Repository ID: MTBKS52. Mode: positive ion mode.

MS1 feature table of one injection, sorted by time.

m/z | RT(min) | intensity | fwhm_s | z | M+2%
704.708 | 14.81 | 5.1e0 | 5 | - | -
928.263 | 14.81 | 5.1e0 | 4 | - | -
302.975 | 14.82 | 1.2e1 | 6 | - | -
564.531 | 14.83 | 1.9e1 | 5 | - | -
165.996 | 14.83 | 1.8e1 | 6 | - | -
622.619 | 14.83 | 1.5e1 | 6 | - | -
167.982 | 14.83 | 6.1e0 | 5 | - | -
426.415 | 14.83 | 5.9e0 | 3 | - | -
532.479 | 14.84 | 1.2e1 | 5 | - | -
183.965 | 14.84 | 9.2e0 | 5 | - | -
563.531 | 14.84 | 7.7e0 | 5 | - | -
101.073 | 14.85 | 3.4e1 | 4 | - | -
609.608 | 14.85 | 9.1e0 | 4 | - | -
594.595 | 14.86 | 2.0e1 | 9 | - | -
522.502 | 14.86 | 1.8e1 | 9 | - | -
156.996 | 14.86 | 8.8e0 | 5 | - | -
187.989 | 14.86 | 7.4e0 | 7 | - | -
165.991 | 14.87 | 2.0e1 | 12 | - | -
567.577 | 14.87 | 1.1e1 | 4 | - | -
113.968 | 14.87 | 1.0e1 | 6 | - | -
112.412 | 14.87 | 4.4e0 | 2 | - | -
313.275 | 14.87 | 3.6e1 | 4 | - | -
145.960 | 14.87 | 3.3e1 | 14 | - | -
631.586 | 14.87 | 1.1e1 | 5 | - | -
613.528 | 14.87 | 6.1e0 | 5 | - | -
536.518 | 14.88 | 1.8e1 | 3 | - | -
223.994 | 14.89 | 4.3e1 | 5 | - | -
508.491 | 14.89 | 2.4e1 | 5 | - | -
101.966 | 14.89 | 1.0e1 | 7 | - | -
186.987 | 14.90 | 4.1e1 | 6 | - | -
539.199 | 14.90 | 2.8e1 | 8 | - | -
110.019 | 14.90 | 1.8e1 | 9 | - | -
646.626 | 14.90 | 1.5e1 | 7 | - | -
630.595 | 14.90 | 1.3e1 | 7 | - | -
552.542 | 14.91 | 2.6e1 | 5 | - | -
561.517 | 14.91 | 1.5e1 | 4 | - | -
690.692 | 14.91 | 7.1e0 | 5 | - | -
634.633 | 14.92 | 2.0e1 | 3 | - | -
541.214 | 14.92 | 1.9e1 | 4 | - | -
114.019 | 14.92 | 1.2e1 | 4 | - | -
589.537 | 14.92 | 9.5e0 | 9 | - | -
454.452 | 14.92 | 9.1e0 | 4 | - | -
165.998 | 14.92 | 2.6e1 | 8 | - | -
536.531 | 14.92 | 2.6e1 | 4 | - | -
632.623 | 14.92 | 1.9e1 | 3 | - | -
568.571 | 14.93 | 1.9e1 | 10 | - | -
562.533 | 14.93 | 1.7e1 | 4 | - | -
546.492 | 14.93 | 1.6e1 | 6 | - | -
153.962 | 14.93 | 8.1e0 | 6 | - | -
338.352 | 14.94 | 1.4e1 | 4 | - | -
661.651 | 14.94 | 1.2e1 | 6 | - | -
185.995 | 14.94 | 1.0e1 | 4 | - | -
559.500 | 14.94 | 9.6e0 | 5 | - | -
241.889 | 14.95 | 2.4e1 | 12 | - | -
113.963 | 14.95 | 1.4e1 | 3 | - | -
656.624 | 14.95 | 1.1e1 | 4 | - | -
504.469 | 14.95 | 9.7e0 | 3 | - | -
137.970 | 14.95 | 9.1e0 | 7 | - | -
483.286 | 14.95 | 8.1e0 | 5 | - | -
138.976 | 14.96 | 2.7e1 | 3 | - | -
182.193 | 14.96 | 1.2e1 | 7 | - | -
607.598 | 14.96 | 1.0e1 | 7 | - | -
715.185 | 14.96 | 9.1e0 | 4 | - | -
113.521 | 14.96 | 8.1e0 | 4 | - | -
507.271 | 14.97 | 2.2e1 | 5 | - | -
637.295 | 14.97 | 1.7e1 | 3 | - | -
586.532 | 14.97 | 1.6e1 | 3 | - | -
183.970 | 14.97 | 1.0e1 | 4 | - | -
223.990 | 14.98 | 4.6e1 | 5 | - | -
540.545 | 14.98 | 2.1e1 | 8 | - | -
102.133 | 14.98 | 1.6e1 | 7 | - | -
554.564 | 14.98 | 1.5e1 | 2 | - | -
156.991 | 14.98 | 1.5e1 | 4 | - | -
604.560 | 14.98 | 1.6e1 | 4 | - | -
686.631 | 14.98 | 1.3e1 | 4 | - | -
101.964 | 14.98 | 9.8e0 | 4 | - | -
178.989 | 14.98 | 5.1e0 | 3 | - | -
510.500 | 14.99 | 2.5e1 | 4 | - | -
580.579 | 14.99 | 2.1e1 | 6 | - | -
466.264 | 14.99 | 1.5e1 | 6 | - | -
623.622 | 14.99 | 1.2e1 | 5 | - | -
509.465 | 14.99 | 1.0e1 | 5 | - | -
578.561 | 15.00 | 2.7e1 | 4 | - | -
101.012 | 15.00 | 2.3e1 | 8 | - | -
506.466 | 15.00 | 2.1e1 | 5 | - | -
113.967 | 15.00 | 1.4e1 | 9 | - | -
602.588 | 15.00 | 9.1e0 | 4 | - | -
109.517 | 15.00 | 8.1e0 | 5 | - | -
714.656 | 15.00 | 6.1e0 | 5 | - | -
172.990 | 15.00 | 6.1e0 | 6 | - | -
102.510 | 15.00 | 5.1e0 | 4 | - | -
552.556 | 15.01 | 2.2e1 | 5 | - | -
494.477 | 15.01 | 2.2e1 | 12 | - | -
618.606 | 15.01 | 2.0e1 | 6 | - | -
520.490 | 15.01 | 1.9e1 | 6 | - | -
313.906 | 15.01 | 1.7e1 | 4 | - | -
632.600 | 15.01 | 1.6e1 | 5 | - | -
611.668 | 15.01 | 1.0e1 | 4 | - | -
548.527 | 15.02 | 2.0e1 | 3 | - | -
274.908 | 15.02 | 1.1e1 | 5 | - | -
